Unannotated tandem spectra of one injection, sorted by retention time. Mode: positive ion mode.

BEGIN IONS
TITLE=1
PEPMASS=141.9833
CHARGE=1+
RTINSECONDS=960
118.9677 100
59.9309 11
141.9835 10
100.9574 10
100.0873 5
59.0611 4
100.0508 4
84.0810 4
95.9915 4
50.9178 3
END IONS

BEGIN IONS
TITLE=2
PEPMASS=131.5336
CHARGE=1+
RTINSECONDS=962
88.0048 100
78.9995 22
115.9644 15
97.0100 10
111.0207 7
116.9721 4
95.0129 2
105.1134 2
END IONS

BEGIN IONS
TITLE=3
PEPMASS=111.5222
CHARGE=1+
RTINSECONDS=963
88.0048 100
89.0026 56
70.0658 30
78.9996 25
97.0101 14
79.9973 13
98.0078 8
91.0064 6
65.8933 3
71.9314 3
71.0610 3
106.0534 3
99.8757 3
87.9561 2
END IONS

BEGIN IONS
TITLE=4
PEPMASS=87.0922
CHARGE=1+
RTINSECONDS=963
87.0922 100
70.0658 55
59.0611 4
END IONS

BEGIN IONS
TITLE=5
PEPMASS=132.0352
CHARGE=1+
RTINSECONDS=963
88.0048 100
89.0025 67
78.9996 16
115.9644 15
111.0208 14
97.0100 14
79.9974 11
98.0077 8
100.0143 8
112.0184 7
117.9597 7
116.9722 6
91.0088 3
57.9356 2
END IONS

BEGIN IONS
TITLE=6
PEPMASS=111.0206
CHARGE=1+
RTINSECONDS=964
88.0048 100
78.9996 29
70.0658 19
97.0101 10
69.9943 5
77.9994 5
52.0506 4
END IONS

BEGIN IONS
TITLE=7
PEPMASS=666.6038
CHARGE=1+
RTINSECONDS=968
171.0140 100
153.0035 43
391.3060 36
643.5874 32
155.0192 23
137.0086 18
194.0301 8
389.2903 4
178.0352 4
414.3223 3
121.0139 3
407.3014 3
625.5770 3
217.8189 2
162.0401 2
END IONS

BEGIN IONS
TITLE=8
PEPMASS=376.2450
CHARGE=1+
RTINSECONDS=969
376.2458 100
335.1512 20
335.1673 19
225.0423 18
189.0055 13
279.0892 9
185.0105 6
174.9902 5
203.0208 4
333.1523 4
170.9951 4
217.2191 3
167.0364 3
333.1335 3
227.0578 3
243.0529 2
191.0368 2
215.0207 2
END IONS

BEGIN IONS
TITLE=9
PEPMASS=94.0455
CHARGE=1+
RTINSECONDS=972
71.0297 100
62.0245 41
94.0456 9
80.0350 7
83.0388 3
84.0301 2
54.0720 2
END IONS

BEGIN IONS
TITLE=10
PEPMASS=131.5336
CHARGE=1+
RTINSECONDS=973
88.0048 100
78.9996 32
97.0100 12
115.9643 11
111.0206 7
END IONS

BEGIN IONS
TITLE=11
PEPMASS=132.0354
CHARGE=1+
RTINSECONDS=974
88.0048 100
89.0025 73
78.9996 17
112.0184 16
115.9644 12
79.9974 12
111.0206 10
98.0076 9
97.0100 9
117.9597 8
116.9721 7
100.0144 4
91.0092 4
97.0594 2
END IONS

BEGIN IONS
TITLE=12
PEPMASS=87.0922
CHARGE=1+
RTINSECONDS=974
87.0922 100
70.0658 50
59.0611 3
53.0392 1
END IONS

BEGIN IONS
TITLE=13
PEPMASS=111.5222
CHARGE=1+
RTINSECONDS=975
88.0048 100
89.0025 67
70.0658 41
78.9996 19
79.9973 12
98.0078 7
91.0062 6
97.0101 6
69.0455 5
95.0606 4
99.9144 3
END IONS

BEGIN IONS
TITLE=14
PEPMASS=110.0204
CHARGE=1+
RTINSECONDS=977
77.9994 100
87.0047 61
68.9942 4
72.9378 2
END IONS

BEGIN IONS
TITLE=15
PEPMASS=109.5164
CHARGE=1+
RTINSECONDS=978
77.9994 100
87.0046 67
88.0048 22
78.9996 8
68.9941 5
70.0658 4
69.0455 3
72.9377 3
90.0091 3
90.9483 2
END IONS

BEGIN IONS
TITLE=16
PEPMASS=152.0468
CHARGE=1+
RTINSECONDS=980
88.0048 100
111.0206 75
78.9995 22
97.0100 13
115.9643 12
138.9801 10
100.0143 9
133.9748 8
91.0091 4
69.9942 4
116.9722 3
139.9881 2
END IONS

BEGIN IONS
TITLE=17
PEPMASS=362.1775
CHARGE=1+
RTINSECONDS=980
321.1510 100
319.1359 16
362.1782 11
317.1191 5
237.0569 3
269.0983 2
218.1838 2
END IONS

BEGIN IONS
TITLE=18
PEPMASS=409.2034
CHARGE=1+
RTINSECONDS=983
335.1667 100
333.1510 23
376.1934 11
409.2073 7
331.1354 5
237.0568 3
255.0676 3
391.1925 3
151.0755 2
336.1695 2
END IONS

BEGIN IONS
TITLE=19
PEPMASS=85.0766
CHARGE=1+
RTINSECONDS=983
85.0766 100
68.0501 20
58.0659 16
53.9447 2
END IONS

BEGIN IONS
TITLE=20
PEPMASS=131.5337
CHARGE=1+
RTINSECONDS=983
88.0048 100
78.9994 21
97.0104 15
111.0209 12
115.9646 12
53.9870 3
END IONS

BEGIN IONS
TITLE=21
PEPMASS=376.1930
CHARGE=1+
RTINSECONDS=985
335.1667 100
333.1510 20
376.1937 13
331.1351 6
237.0577 3
283.1147 3
END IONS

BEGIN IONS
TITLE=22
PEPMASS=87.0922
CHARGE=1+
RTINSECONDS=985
87.0923 100
70.0658 58
59.0611 3
END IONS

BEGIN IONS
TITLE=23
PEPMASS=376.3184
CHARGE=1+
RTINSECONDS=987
376.3187 100
335.1667 69
333.1513 14
331.1354 3
151.0970 2
237.0576 2
END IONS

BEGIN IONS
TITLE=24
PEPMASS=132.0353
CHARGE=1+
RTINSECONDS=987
88.0048 100
89.0025 75
97.0101 18
79.9972 14
111.0207 14
112.0183 13
78.9995 13
115.9644 12
98.0078 10
117.9599 7
100.0143 5
118.9676 3
116.9724 3
117.0296 2
87.0169 2
END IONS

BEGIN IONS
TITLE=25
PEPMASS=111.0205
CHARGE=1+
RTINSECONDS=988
88.0048 100
70.0658 50
78.9995 30
97.0100 8
77.9996 5
68.0501 5
87.0046 4
100.0115 4
96.0686 3
98.9616 3
94.0658 3
END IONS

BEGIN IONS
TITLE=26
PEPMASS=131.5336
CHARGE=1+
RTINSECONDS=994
88.0048 100
78.9995 25
97.0101 16
115.9644 16
111.0203 7
116.9719 5
66.9285 2
END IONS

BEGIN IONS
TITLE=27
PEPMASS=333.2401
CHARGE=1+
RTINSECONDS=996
333.2401 100
291.8658 8
217.8076 8
223.2804 6
79.0697 5
184.9377 5
END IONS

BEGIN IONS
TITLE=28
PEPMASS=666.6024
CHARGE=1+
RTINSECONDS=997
171.0140 100
153.0035 49
643.5871 35
391.3058 34
155.0192 23
137.0085 20
194.0298 7
121.0137 6
414.3211 5
389.2928 4
178.0357 3
207.0751 2
162.0405 2
64.0015 2
306.8416 2
END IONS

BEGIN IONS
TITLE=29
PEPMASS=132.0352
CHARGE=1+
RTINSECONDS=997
88.0048 100
89.0025 63
78.9996 16
111.0207 14
115.9644 13
112.0183 13
97.0099 12
79.9974 12
98.0076 10
100.0144 9
117.9598 6
116.9721 5
118.9675 5
109.0154 4
100.0110 3
91.0091 3
62.9553 2
61.9810 2
END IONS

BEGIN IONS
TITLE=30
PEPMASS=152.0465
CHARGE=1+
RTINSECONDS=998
88.0048 100
111.0206 72
78.9996 23
97.0100 13
115.9644 13
138.9802 10
133.9748 8
100.0143 8
69.9942 4
116.9722 3
91.0092 3
139.9883 2
END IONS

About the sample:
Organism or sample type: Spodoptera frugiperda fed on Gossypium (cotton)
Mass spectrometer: Q Exactive
Preparation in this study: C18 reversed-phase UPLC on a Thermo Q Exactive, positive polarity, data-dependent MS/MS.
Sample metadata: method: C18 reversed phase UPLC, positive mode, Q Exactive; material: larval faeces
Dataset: Massive Cotton pos gutcontent faeces
